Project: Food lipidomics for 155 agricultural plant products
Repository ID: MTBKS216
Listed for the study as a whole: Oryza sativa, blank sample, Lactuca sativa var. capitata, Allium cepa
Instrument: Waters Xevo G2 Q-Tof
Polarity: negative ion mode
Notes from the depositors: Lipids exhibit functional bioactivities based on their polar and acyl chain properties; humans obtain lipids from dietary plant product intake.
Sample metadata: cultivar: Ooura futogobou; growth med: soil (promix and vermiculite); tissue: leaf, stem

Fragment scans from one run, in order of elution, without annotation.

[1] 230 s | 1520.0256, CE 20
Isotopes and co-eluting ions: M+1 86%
(255.2455,2);(534.3877,1);(668.9827,1);(743.4861,1);(745.2698,1);(745.3915,1)
(745.5081,100);(746.5037,19);(747.5173,2);(834.4843,1)

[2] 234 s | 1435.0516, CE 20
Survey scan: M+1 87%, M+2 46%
(483.1755,1);(483.2749,12);(484.2950,1);(683.4609,1);(719.4907,100);(720.4887,29)
(720.5912,2);(721.4903,2);(1435.0404,12)

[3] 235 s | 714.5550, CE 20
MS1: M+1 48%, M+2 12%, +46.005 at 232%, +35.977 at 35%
(101.0177,10);(101.0234,26);(102.0255,4);(102.0576,6);(113.0228,15);(119.0378,9)
(131.0332,4);(143.0333,4);(161.0515,8);(179.0542,4);(225.2215,7);(253.2198,7)
(278.2561,6);(280.2503,3);(281.2659,4);(534.4995,42);(535.4985,13);(536.5048,5)
(552.4932,21);(553.4911,4);(553.5251,4);(714.5605,100)

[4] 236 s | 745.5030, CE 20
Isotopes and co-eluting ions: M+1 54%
(152.9983,14);(153.9996,5);(158.8125,2);(227.0156,3);(227.0342,4);(253.2151,12)
(254.2197,4);(255.2354,33);(256.2322,7);(257.2477,1);(279.2339,24);(281.1468,7)
(281.2459,100);(282.2559,13);(391.2364,2);(416.2387,1);(417.2227,3);(466.2477,2)
(492.2773,1);(509.2872,94);(510.2893,23);(745.4945,69)

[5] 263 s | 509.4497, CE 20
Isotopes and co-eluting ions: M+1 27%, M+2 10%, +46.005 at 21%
(130.0662,1);(159.0917,2);(176.8392,1);(233.0248,1);(269.1756,1);(366.3787,21)
(367.3554,2);(367.3739,5);(368.3765,2);(393.9828,1);(473.5355,1);(491.4643,1)
(509.4456,100)

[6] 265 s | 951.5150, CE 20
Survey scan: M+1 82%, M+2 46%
(497.1833,1);(540.1677,19);(541.1608,10);(542.1672,3);(550.1808,1);(551.1990,2)
(552.1948,1);(553.1705,4);(554.1857,14);(555.1908,45);(555.4359,1);(556.1918,21)
(557.1901,8);(596.1882,2);(626.1984,10);(627.2056,10);(628.2121,6);(905.5061,9)
(906.5114,7);(907.5095,5);(908.5328,2);(951.5128,100)

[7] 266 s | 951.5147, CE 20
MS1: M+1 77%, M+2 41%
(497.1790,2);(540.1667,22);(541.1674,10);(542.1656,4);(550.1917,1);(551.1885,2)
(552.2034,2);(553.1834,4);(554.1833,15);(555.1876,45);(556.1951,21);(557.1912,6)
(569.2133,2);(570.2123,1);(626.2072,10);(627.2074,9);(628.2086,6);(905.5016,10)
(906.5135,8);(907.5220,5);(908.5256,1);(951.5163,100)

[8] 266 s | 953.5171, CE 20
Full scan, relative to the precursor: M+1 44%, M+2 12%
(540.1669,18);(541.1662,20);(542.1668,10);(551.1974,3);(553.1724,3);(554.1813,15)
(555.1873,47);(556.1910,45);(557.1910,25);(558.1910,5);(570.2162,3);(626.2025,6)
(627.2062,13);(628.2123,9);(629.2133,6);(630.2097,3);(905.5060,5);(906.5092,14)
(907.5098,15);(908.5195,8);(951.5153,48);(953.5174,100)

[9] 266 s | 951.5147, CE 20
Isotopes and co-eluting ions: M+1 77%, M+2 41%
(497.1854,2);(540.1672,19);(541.1711,10);(542.1683,4);(550.1779,1);(551.1990,2)
(552.2001,1);(553.1789,4);(554.1815,14);(555.1891,42);(556.1910,21);(557.1938,8)
(567.1882,1);(596.1923,1);(626.2008,11);(627.2076,9);(628.2139,5);(629.2207,2)
(905.5075,11);(906.5104,8);(907.5115,6);(951.5145,100)

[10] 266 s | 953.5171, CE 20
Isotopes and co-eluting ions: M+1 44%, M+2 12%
(540.1644,21);(541.1691,19);(542.1672,8);(543.1655,3);(551.1840,4);(552.1866,3)
(553.1785,5);(554.1791,14);(555.1885,45);(556.1913,42);(557.1877,26);(558.1908,4)
(626.2051,8);(627.2096,12);(628.2078,10);(629.2156,7);(905.5047,6);(906.5094,14)
(907.5087,12);(908.5156,5);(951.5139,51);(953.5170,100)

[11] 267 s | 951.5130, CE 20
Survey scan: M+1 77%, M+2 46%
(482.1609,1);(497.1793,1);(540.1674,14);(541.1686,7);(542.1705,3);(550.1884,1)
(551.1942,2);(553.1780,3);(554.1804,11);(555.1884,29);(556.1909,14);(557.1895,6)
(569.2012,1);(596.1865,1);(626.2025,7);(627.2085,7);(628.2146,4);(629.2137,2)
(905.5115,9);(906.5130,5);(907.5162,5);(951.5148,100)

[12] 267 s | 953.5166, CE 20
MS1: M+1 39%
(540.1662,20);(541.1699,17);(542.1667,11);(543.1664,3);(551.1921,3);(552.1973,3)
(553.1789,5);(554.1802,18);(555.1884,44);(556.1908,39);(557.1898,23);(558.1933,5)
(626.2004,7);(627.2082,14);(628.2092,11);(629.2167,7);(905.5123,5);(906.5104,15)
(907.5148,10);(908.5148,6);(951.5120,50);(953.5170,100)

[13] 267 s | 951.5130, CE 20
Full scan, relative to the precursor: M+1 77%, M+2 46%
(482.1588,1);(497.1846,2);(540.1664,18);(541.1685,9);(542.1689,3);(551.1923,3)
(552.1918,2);(553.1735,4);(554.1820,14);(555.1893,39);(556.1921,19);(557.1921,6)
(596.1904,1);(626.2040,10);(627.2079,10);(628.2128,5);(629.2125,1);(905.5085,10)
(906.5123,8);(907.5139,4);(908.5223,2);(951.5132,100)

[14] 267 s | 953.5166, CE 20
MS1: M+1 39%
(497.1774,2);(540.1651,18);(541.1699,19);(542.1684,10);(551.1985,4);(553.1788,5)
(554.1822,18);(555.1884,46);(556.1909,42);(557.1909,21);(558.1945,6);(626.2047,7)
(627.2092,14);(628.2090,13);(629.2139,6);(905.5131,5);(906.5121,13);(907.5129,10)
(908.5207,5);(909.5229,2);(951.5158,55);(953.5153,100)

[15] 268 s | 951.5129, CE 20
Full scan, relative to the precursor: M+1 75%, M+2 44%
(497.1824,1);(540.1658,20);(541.1678,9);(542.1676,4);(550.1842,1);(551.1974,2)
(552.1982,1);(553.1779,4);(554.1809,16);(555.1882,41);(556.1913,20);(557.1898,8)
(569.2010,1);(626.2037,10);(627.2078,10);(628.2137,7);(629.2166,2);(905.5095,11)
(906.5084,9);(907.5115,6);(908.5226,2);(951.5139,100)

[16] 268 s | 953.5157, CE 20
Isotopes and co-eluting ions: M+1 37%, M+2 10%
(540.1646,21);(541.1691,19);(542.1638,13);(543.1684,2);(551.1931,3);(552.1896,3)
(553.1810,6);(554.1797,15);(555.1880,46);(556.1899,39);(557.1906,22);(558.1921,6)
(626.2041,7);(627.2068,13);(628.2090,12);(629.2130,6);(905.5065,6);(906.5138,14)
(907.5134,8);(908.5203,6);(951.5112,53);(953.5178,100)

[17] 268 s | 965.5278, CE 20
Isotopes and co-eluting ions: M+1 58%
(482.1420,3);(483.1696,2);(497.1827,3);(497.2168,2);(523.2032,3);(540.0967,2)
(540.1425,7);(540.1648,15);(541.1603,12);(551.1849,2);(554.1835,15);(555.1925,51)
(556.1921,29);(557.1996,4);(577.1669,2);(626.1996,7);(627.2079,4);(627.3109,4)
(905.4999,2);(906.7672,6);(907.5088,2);(965.5311,100)

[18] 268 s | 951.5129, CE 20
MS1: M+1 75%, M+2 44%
(497.1827,1);(540.1656,19);(541.1691,9);(542.1679,4);(550.1926,2);(551.1914,3)
(552.1954,1);(553.1755,4);(554.1813,14);(555.1888,42);(556.1915,20);(557.1898,7)
(568.1890,1);(626.2019,9);(627.2093,9);(628.2112,5);(629.2170,2);(905.5082,9)
(906.5116,7);(907.5143,5);(908.5182,2);(951.5145,100)

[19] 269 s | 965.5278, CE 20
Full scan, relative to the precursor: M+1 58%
(482.1591,3);(484.1397,5);(495.1544,4);(497.1784,4);(498.1926,3);(521.1396,4)
(540.1720,20);(541.1831,3);(542.1688,4);(553.1776,4);(554.1849,26);(555.1898,34)
(555.4912,7);(556.1979,30);(556.4813,9);(626.2195,16);(627.2132,16);(628.2043,3)
(905.5042,7);(906.5335,9);(907.5504,2);(965.5300,100)

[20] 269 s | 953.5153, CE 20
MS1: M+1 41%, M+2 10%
(540.1641,17);(541.1703,20);(542.1661,13);(543.1668,3);(551.1892,3);(552.1888,3)
(553.1738,5);(554.1794,18);(555.1881,47);(556.1906,41);(557.1900,22);(558.1895,6)
(626.1994,10);(627.2075,12);(628.2125,12);(629.2090,6);(905.5117,6);(906.5144,13)
(907.5170,11);(908.5123,4);(951.5142,59);(953.5175,100)

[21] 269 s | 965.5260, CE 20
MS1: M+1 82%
(134.8932,2);(483.1725,4);(495.1687,2);(497.1907,6);(539.1738,9);(540.1691,37)
(541.1508,8);(541.1790,10);(542.1501,6);(550.1832,4);(553.1681,15);(554.1820,15)
(555.1929,44);(556.1944,14);(557.2018,5);(568.2069,2);(595.1876,2);(626.2113,6)
(627.1973,5);(905.5136,8);(906.5236,10);(965.5234,100)

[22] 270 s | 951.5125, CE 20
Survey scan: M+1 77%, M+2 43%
(497.1825,2);(540.1663,18);(541.1673,9);(542.1675,3);(550.1851,1);(551.1954,3)
(552.1974,1);(553.1778,3);(554.1810,13);(555.1880,41);(555.3386,1);(556.1901,17)
(557.1879,6);(568.1985,1);(626.2029,8);(627.2101,9);(628.2124,5);(629.2175,2)
(905.5091,10);(906.5146,7);(907.5146,4);(951.5137,100)

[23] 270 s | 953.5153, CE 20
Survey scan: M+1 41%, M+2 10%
(540.1677,20);(541.1694,17);(542.1678,12);(543.1700,3);(551.1913,2);(552.2014,3)
(553.1846,4);(554.1794,17);(555.1863,42);(556.1909,42);(557.1904,20);(558.1928,5)
(626.1996,7);(627.2072,14);(628.2096,9);(629.2141,6);(905.5095,6);(906.5076,13)
(907.5124,11);(908.5215,6);(951.5131,52);(953.5153,100)

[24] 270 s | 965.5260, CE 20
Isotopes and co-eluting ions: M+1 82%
(317.6803,13);(482.1710,6);(497.1670,2);(540.1635,20);(541.1849,4);(553.1822,3)
(553.9820,2);(554.1772,25);(555.1685,10);(555.1926,26);(556.1846,13);(557.1908,4)
(557.9771,2);(564.7346,2);(626.2002,9);(627.2035,8);(891.4401,3);(891.6833,2)
(905.5231,2);(906.5081,9);(954.0418,9);(965.5320,100)

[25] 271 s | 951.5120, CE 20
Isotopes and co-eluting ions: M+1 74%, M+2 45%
(497.1820,2);(540.1672,17);(541.1667,8);(542.1653,4);(550.1821,2);(551.1958,2)
(553.1694,3);(554.1790,15);(555.1884,42);(556.1904,20);(557.1925,6);(568.1960,1)
(596.1833,1);(626.2019,9);(627.2055,11);(628.2123,5);(629.2151,2);(905.5076,10)
(906.5164,9);(907.5113,6);(908.5346,1);(951.5121,100)

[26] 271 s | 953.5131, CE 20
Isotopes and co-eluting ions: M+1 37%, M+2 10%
(497.1867,2);(540.1663,16);(541.1691,15);(542.1693,11);(551.1929,3);(552.1887,2)
(553.1693,4);(554.1815,16);(555.1860,44);(556.1881,35);(557.1863,25);(558.1991,4)
(626.2064,8);(627.2088,14);(628.2053,14);(629.2081,5);(905.5007,5);(906.5084,12)
(907.5125,12);(908.5115,5);(951.5140,51);(953.5176,100)

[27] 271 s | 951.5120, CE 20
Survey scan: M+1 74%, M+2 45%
(482.1617,1);(497.1950,2);(540.1663,18);(541.1688,7);(542.1658,4);(550.1799,2)
(551.1940,2);(552.1960,1);(553.1783,3);(554.1833,14);(555.1904,37);(556.1945,17)
(557.1917,6);(568.2038,1);(626.2069,7);(627.2117,8);(628.2136,6);(629.2087,2)
(905.5112,10);(906.5110,6);(907.5226,5);(951.5140,100)

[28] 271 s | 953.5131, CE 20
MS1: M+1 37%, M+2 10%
(540.1651,17);(541.1700,19);(542.1663,13);(553.1879,4);(554.1799,16);(555.1887,42)
(556.1925,41);(557.1906,25);(558.1913,8);(626.2012,6);(627.2095,15);(628.1771,3)
(628.2136,13);(629.2107,7);(630.2124,3);(905.5049,6);(906.5182,14);(907.5151,9)
(908.5177,5);(909.5173,3);(951.5143,51);(953.5172,100)

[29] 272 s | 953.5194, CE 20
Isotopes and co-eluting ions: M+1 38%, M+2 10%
(540.1642,16);(541.1725,17);(542.1713,8);(543.1728,4);(551.1870,4);(552.1967,2)
(553.1804,2);(554.1833,13);(555.1897,38);(556.1897,37);(557.1886,22);(558.1971,5)
(626.1997,7);(627.1992,11);(628.2065,15);(629.2156,6);(905.5137,4);(906.5129,13)
(907.5118,7);(908.5205,7);(951.5187,56);(953.5168,100)

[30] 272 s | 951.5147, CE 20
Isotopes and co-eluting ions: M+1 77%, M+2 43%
(482.1775,1);(497.1830,1);(498.1774,1);(540.1669,24);(541.1727,9);(542.1680,3)
(550.1846,2);(551.1939,2);(552.1813,1);(553.1754,2);(554.1815,14);(555.1887,43)
(556.1888,21);(557.1889,5);(626.2056,7);(627.2134,10);(628.2090,8);(629.2199,1)
(905.5131,11);(906.5058,5);(907.5092,4);(951.5125,100)

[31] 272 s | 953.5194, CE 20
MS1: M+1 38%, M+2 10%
(497.1854,4);(540.1682,15);(541.1669,17);(542.1638,11);(543.1678,4);(553.1770,5)
(554.1815,13);(554.2488,4);(555.1903,36);(556.1902,46);(557.1841,22);(558.2003,8)
(626.2062,7);(627.2086,11);(628.2099,15);(629.2086,5);(905.5076,4);(906.5096,11)
(907.5092,8);(908.5227,6);(951.5138,49);(953.5159,100)

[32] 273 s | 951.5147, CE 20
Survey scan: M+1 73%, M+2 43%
(497.1866,2);(540.1652,19);(540.2173,2);(541.1712,11);(542.1745,3);(550.1808,1)
(553.1769,4);(553.6892,4);(554.1769,8);(555.1882,50);(556.1907,17);(557.1948,8)
(558.1868,3);(594.1789,2);(626.1954,9);(627.1984,8);(628.1988,7);(905.5115,12)
(906.5166,7);(907.4788,2);(907.5237,5);(951.5142,100)

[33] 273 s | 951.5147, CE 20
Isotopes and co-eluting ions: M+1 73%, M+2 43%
(482.1651,2);(497.1818,2);(540.1704,20);(541.1605,11);(542.1546,5);(553.1773,2)
(554.1795,13);(555.1858,35);(556.1854,15);(557.1854,4);(568.2007,3);(601.6217,3)
(626.2001,7);(627.2060,7);(628.2050,6);(629.2235,2);(630.2375,2);(905.5012,11)
(906.5124,4);(906.5670,3);(907.5119,2);(951.5156,100)

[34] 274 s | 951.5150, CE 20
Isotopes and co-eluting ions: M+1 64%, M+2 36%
(498.1928,2);(540.1561,17);(541.1605,3);(542.1751,2);(551.1926,2);(553.1768,2)
(553.2041,3);(554.1771,8);(555.1894,39);(556.1923,15);(557.1917,3);(568.1778,3)
(626.1935,5);(627.2011,3);(627.2433,3);(628.2195,2);(673.1945,2);(905.4639,9)
(905.5284,10);(906.5127,14);(907.5312,6);(951.5087,100)

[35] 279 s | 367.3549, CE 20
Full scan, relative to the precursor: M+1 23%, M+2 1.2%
(146.2250,4);(307.0647,3);(311.4261,4);(328.7660,3);(367.3565,100)

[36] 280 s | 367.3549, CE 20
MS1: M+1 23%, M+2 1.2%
(110.3970,5);(118.7049,3);(189.1920,4);(303.1677,5);(367.3567,100)

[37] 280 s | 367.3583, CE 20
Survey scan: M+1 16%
(358.3459,4);(367.3570,100)

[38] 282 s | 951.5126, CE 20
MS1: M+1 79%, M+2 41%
(496.1692,3);(498.5914,2);(540.1627,13);(541.1766,14);(542.1700,6);(551.1776,6)
(554.1820,16);(555.1825,46);(556.1926,23);(557.1941,10);(594.1725,2);(626.1752,10)
(626.2258,3);(627.1998,15);(628.2093,7);(672.9611,2);(905.4843,5);(905.5409,3)
(906.5065,6);(907.5356,9);(908.5179,4);(951.5105,100)

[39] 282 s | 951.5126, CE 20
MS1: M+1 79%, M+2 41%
(540.1689,15);(541.1682,9);(542.1594,5);(542.3173,2);(553.1725,4);(554.1816,19)
(555.1871,41);(556.1847,21);(557.1932,15);(568.2130,3);(569.2202,2);(595.1772,1)
(596.1730,3);(626.2057,8);(627.2144,6);(628.1962,8);(827.9277,5);(905.5074,10)
(906.5125,5);(907.4892,4);(907.5383,9);(951.5059,100)

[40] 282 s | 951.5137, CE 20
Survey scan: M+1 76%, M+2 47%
(540.1642,27);(541.1684,12);(542.1577,2);(553.1732,2);(554.1791,13);(555.1852,48)
(556.1927,20);(557.1661,2);(557.1962,7);(567.1903,2);(568.1915,2);(569.2059,3)
(611.2133,3);(626.2010,7);(627.2100,9);(628.1996,5);(688.1428,2);(905.5018,12)
(906.5126,11);(907.5027,7);(908.5109,4);(951.5136,100)

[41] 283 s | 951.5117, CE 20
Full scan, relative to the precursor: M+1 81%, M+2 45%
(495.1446,2);(540.1673,23);(541.1693,13);(542.1597,4);(550.1990,1);(551.1758,5)
(553.1696,3);(554.1837,17);(555.1876,42);(556.1859,21);(557.1902,7);(568.1839,2)
(569.1901,2);(626.2070,8);(627.2051,9);(628.2137,5);(629.2284,2);(905.5120,9)
(906.5212,5);(907.5209,3);(908.5269,2);(951.5190,100)

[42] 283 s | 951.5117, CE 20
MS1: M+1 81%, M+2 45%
(496.1710,2);(540.1669,23);(541.1707,9);(542.1722,3);(551.1859,3);(552.1861,3)
(553.1561,2);(553.1831,4);(554.1801,16);(555.1884,48);(556.1888,30);(557.1844,9)
(568.2010,2);(569.2107,2);(626.1993,12);(627.2130,12);(628.2118,7);(629.2125,3)
(905.5046,10);(906.4927,8);(907.5017,6);(951.5114,100)

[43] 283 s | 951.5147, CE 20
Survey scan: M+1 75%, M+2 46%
(482.1553,2);(540.1636,22);(541.1736,10);(542.1688,4);(550.1943,2);(551.1945,2)
(553.1700,3);(554.1842,17);(555.1896,44);(556.1884,25);(557.1960,10);(568.1918,2)
(569.2068,2);(626.2029,10);(627.2124,9);(628.2125,5);(629.2201,2);(905.5046,11)
(906.5095,6);(907.5283,6);(908.5467,2);(951.5146,100)

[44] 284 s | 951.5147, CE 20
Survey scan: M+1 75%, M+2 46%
(523.1968,2);(540.1678,20);(541.1700,8);(542.1753,2);(550.1931,2);(553.1869,4)
(554.1848,16);(555.1891,38);(556.1896,18);(557.1796,4);(557.2104,3);(567.1837,2)
(568.2056,3);(569.2028,2);(626.2106,7);(627.2092,7);(628.2267,2);(629.2193,2)
(905.5107,7);(906.5040,9);(907.5158,4);(951.5143,100)

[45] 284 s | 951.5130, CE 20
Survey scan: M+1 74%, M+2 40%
(481.1588,2);(497.1696,2);(540.1678,24);(541.1708,7);(542.1680,6);(552.2042,1)
(553.1733,3);(554.1818,16);(555.1904,49);(556.1888,19);(557.1849,6);(568.1943,2)
(569.1979,3);(596.1998,2);(626.2041,9);(627.2156,9);(628.2105,5);(905.5047,9)
(906.5181,6);(907.5154,5);(908.5305,2);(951.5110,100)

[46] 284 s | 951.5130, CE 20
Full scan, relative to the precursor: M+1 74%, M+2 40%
(540.1685,23);(541.1631,11);(542.1613,2);(550.1795,2);(551.2037,2);(552.1773,4)
(553.1784,4);(554.1793,10);(555.1878,42);(556.1868,19);(557.1826,8);(567.2026,1)
(613.1902,1);(626.2067,7);(627.2123,8);(628.2175,4);(629.2025,2);(905.4984,11)
(906.5025,7);(907.5170,3);(908.5201,3);(951.5137,100)

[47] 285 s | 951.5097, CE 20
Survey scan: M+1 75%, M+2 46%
(482.1625,1);(495.1742,2);(540.1628,13);(541.1718,10);(542.1590,3);(553.1630,2)
(554.1845,18);(555.1902,36);(556.1893,19);(557.1873,7);(557.2786,1);(567.1920,2)
(568.1871,1);(569.2028,1);(626.2073,8);(627.2163,9);(628.2130,3);(905.5075,9)
(906.5237,6);(907.5164,4);(908.5233,2);(951.5142,100)

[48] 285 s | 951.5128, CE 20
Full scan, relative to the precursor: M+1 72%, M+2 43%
(540.1623,18);(541.1627,12);(542.1764,5);(552.1976,1);(553.1689,4);(554.1809,14)
(555.1877,48);(556.1930,24);(557.1894,9);(568.1727,1);(568.2219,1);(569.2025,2)
(570.1977,1);(597.2000,1);(626.2020,8);(627.2130,8);(628.2103,4);(629.2077,1)
(905.5093,11);(906.5179,7);(907.5180,4);(951.5126,100)

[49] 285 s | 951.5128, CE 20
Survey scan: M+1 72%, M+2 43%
(540.1671,22);(540.2949,1);(540.3443,1);(541.1671,12);(542.1671,3);(552.2053,2)
(553.1747,3);(554.1848,15);(555.1888,46);(556.1895,18);(556.2458,2);(557.1886,7)
(567.1913,2);(569.2054,2);(626.2047,9);(627.2061,10);(628.2109,3);(905.5023,6)
(906.5104,8);(907.5078,5);(908.5258,2);(951.5139,100)

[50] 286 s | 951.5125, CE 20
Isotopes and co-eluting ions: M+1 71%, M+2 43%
(496.1692,2);(540.1702,20);(541.1672,8);(541.2995,2);(542.1761,2);(553.1718,4)
(554.1780,11);(555.1920,43);(556.1907,21);(557.1824,5);(568.1813,2);(569.2164,2)
(596.1874,3);(626.2016,16);(627.1993,10);(628.1977,2);(628.2318,4);(629.2172,2)
(905.5026,12);(906.5239,5);(907.5012,3);(951.5165,100)

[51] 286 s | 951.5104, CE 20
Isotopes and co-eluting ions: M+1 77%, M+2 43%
(498.1869,2);(540.1721,20);(541.1679,11);(542.1696,3);(551.1855,5);(553.1763,3)
(554.1802,12);(555.1860,44);(556.1951,17);(557.1739,4);(557.2045,2);(559.1927,3)
(609.2050,4);(626.2067,6);(627.2086,8);(628.2114,5);(629.2161,4);(905.5194,10)
(906.5157,7);(907.4959,3);(907.5466,4);(951.5114,100)

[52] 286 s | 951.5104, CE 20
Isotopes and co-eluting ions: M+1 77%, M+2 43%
(482.1601,3);(540.1708,17);(541.1665,7);(542.1752,3);(554.1564,15);(554.1907,11)
(555.1884,49);(556.1899,28);(557.1876,8);(557.2131,3);(570.1953,2);(596.1884,2)
(609.1855,2);(626.1998,9);(627.2164,11);(628.2211,5);(629.1800,3);(905.5039,6)
(906.5217,5);(907.5084,11);(908.5172,2);(951.5122,100)

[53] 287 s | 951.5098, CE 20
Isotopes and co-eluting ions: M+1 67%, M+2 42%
(479.1711,3);(540.1665,20);(540.2851,2);(541.1715,5);(542.1705,3);(550.1969,2)
(553.1678,5);(554.1781,13);(555.1868,37);(556.1948,19);(557.2015,6);(558.5530,2)
(569.1939,2);(570.2094,2);(626.2071,4);(627.2123,7);(628.2147,4);(629.2093,1)
(905.4905,11);(906.5266,5);(907.5115,4);(951.5128,100)

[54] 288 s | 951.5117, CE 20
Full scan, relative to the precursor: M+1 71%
(481.1641,3);(540.1625,22);(540.4086,3);(541.1661,8);(553.1828,5);(554.1606,4)
(554.1849,10);(555.1882,45);(555.2990,6);(556.1869,35);(557.1770,4);(557.2067,4)
(567.1764,4);(568.1914,5);(626.1957,10);(627.2191,8);(627.2592,3);(628.2072,7)
(905.5201,5);(906.5063,10);(907.5142,6);(951.5137,100)

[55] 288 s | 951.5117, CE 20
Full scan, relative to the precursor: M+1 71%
(496.1762,2);(497.1874,3);(510.2100,2);(539.3299,4);(540.1637,29);(541.1722,8)
(542.1736,2);(554.1846,14);(555.1870,46);(556.1904,21);(557.1815,4);(626.1782,4)
(626.2036,2);(627.1963,3);(627.2276,2);(628.2183,12);(629.2167,4);(630.2706,2)
(905.5065,8);(906.5132,4);(907.5512,7);(951.5192,100)

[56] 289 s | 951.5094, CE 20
(143.8667,3);(540.1650,11);(541.1591,5);(541.1872,3);(542.1631,2);(550.1950,2)
(553.2018,2);(554.1732,13);(555.1900,41);(556.1874,30);(557.1841,4);(568.2161,2)
(569.2108,4);(570.1880,4);(613.1857,2);(626.1943,6);(627.2177,7);(905.5002,6)
(906.5162,7);(907.4110,2);(907.5377,2);(951.5110,100)

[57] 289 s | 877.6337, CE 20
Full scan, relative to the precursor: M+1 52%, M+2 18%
(119.0410,9);(149.0448,15);(179.0536,11);(336.3367,9);(380.3309,12);(381.3385,12)
(436.3627,9);(436.3830,9);(437.3821,11);(587.4417,11);(678.6161,14);(726.4854,8)
(736.9261,21);(840.6373,82);(841.6782,100);(842.6669,9);(844.9813,8);(877.6464,59)

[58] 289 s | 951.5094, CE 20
(515.1700,4);(540.1545,24);(540.4727,6);(542.2001,16);(554.1873,26);(555.1898,46)
(555.2684,3);(556.1616,7);(556.1943,14);(557.2005,10);(566.8499,3);(568.1772,4)
(570.2214,3);(596.1724,3);(626.1884,37);(626.2094,18);(627.1913,7);(814.6601,4)
(905.5472,11);(906.5275,4);(907.5391,4);(951.5199,100)

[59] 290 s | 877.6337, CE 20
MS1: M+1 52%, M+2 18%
(101.0217,31);(116.9419,29);(119.0318,10);(436.3676,100);(436.4206,4);(436.4699,4)
(437.3985,7);(642.5667,3);(660.5729,10);(700.5133,7);(814.6267,10);(816.6335,4)
(840.6522,41);(841.6700,48);(842.6667,11);(875.5760,4);(877.6266,53)

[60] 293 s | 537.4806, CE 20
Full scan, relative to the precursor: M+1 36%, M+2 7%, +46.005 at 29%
(159.1011,5);(165.8368,11);(183.9204,1);(204.9924,1);(394.3299,2);(394.4080,31)
(395.4131,9);(396.4124,2);(537.4858,100)

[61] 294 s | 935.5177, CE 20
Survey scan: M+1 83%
(356.9559,2);(481.1834,3);(509.1682,2);(526.1855,16);(527.1717,2);(527.1990,3)
(528.1892,4);(537.1932,3);(540.2004,5);(541.2089,15);(541.3826,2);(542.2230,19)
(543.1979,6);(613.2346,9);(614.2442,5);(615.2105,2);(615.2426,3);(889.4620,7)
(889.5094,11);(890.5139,3);(891.5067,4);(935.5203,100)

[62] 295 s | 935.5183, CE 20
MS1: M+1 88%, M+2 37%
(468.1671,2);(469.1522,2);(487.4091,2);(526.1928,19);(527.1944,5);(528.1794,4)
(532.1588,2);(538.2192,2);(539.1897,4);(540.1944,4);(541.2024,36);(542.2101,23)
(543.2174,8);(612.2101,2);(613.2122,4);(613.2507,6);(889.5087,11);(890.4996,6)
(891.5326,3);(922.2672,13);(922.4295,2);(935.5131,100)

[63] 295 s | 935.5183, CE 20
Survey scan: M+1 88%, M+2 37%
(526.1882,10);(527.1829,3);(528.1820,2);(528.2137,1);(538.2125,4);(539.1896,2)
(540.2051,7);(541.2056,30);(542.2163,11);(543.2209,2);(544.2014,2);(598.2023,1)
(612.2200,7);(613.2131,4);(613.2808,2);(614.2388,2);(889.5034,4);(889.5477,3)
(890.5142,8);(891.5291,5);(920.3862,2);(935.5237,100)
